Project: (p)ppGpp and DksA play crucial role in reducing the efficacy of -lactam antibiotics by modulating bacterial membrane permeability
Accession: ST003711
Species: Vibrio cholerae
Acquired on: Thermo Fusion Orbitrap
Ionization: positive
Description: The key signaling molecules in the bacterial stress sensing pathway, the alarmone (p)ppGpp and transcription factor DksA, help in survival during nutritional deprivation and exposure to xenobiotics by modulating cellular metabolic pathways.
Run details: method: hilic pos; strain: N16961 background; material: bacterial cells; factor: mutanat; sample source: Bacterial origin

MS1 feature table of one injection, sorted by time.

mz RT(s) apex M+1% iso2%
434.7803 72 3.7e4 - -
459.2495 72 2.9e4 - -
645.4659 72 2.5e4 - -
725.5205 72 2.5e4 - -
513.3188 72 1.9e4 - -
747.5354 72 1.9e4 - -
667.9810 72 1.8e4 - -
332.2069 72 1.1e4 - -
447.2508 73 6.8e4 34 -
240.8662 73 6.1e4 - -
500.2983 73 5.4e4 - -
483.3065 73 5.1e4 - -
464.2283 73 4.5e4 - -
559.1834 73 3.5e4 - -
457.2564 73 3.5e4 - -
341.8178 73 3.0e4 - -
456.7934 73 2.8e4 - -
123.0805 73 1.9e4 - -
406.7854 75 6.0e4 - -
314.7988 75 3.5e4 - -
213.8473 75 1.8e4 - -
130.1591 75 7.6e3 - -
231.0994 77 2.3e4 - -
318.1913 79 2.3e4 - -
556.2203 80 6.9e4 - -
464.2174 80 6.6e4 - -
628.8842 80 6.2e4 - -
564.3584 80 6.1e4 - -
316.3208 80 6.1e4 - -
393.2401 80 6.0e4 - -
476.2748 80 6.0e4 - -
242.2842 80 5.7e4 - -
437.2664 80 5.4e4 - -
502.2905 80 5.3e4 - -
474.2592 80 5.3e4 - -
419.2558 80 5.3e4 - -
520.3327 80 5.1e4 - -
476.3066 80 4.9e4 - -
372.3472 80 4.9e4 - -
390.3579 80 4.8e4 - -
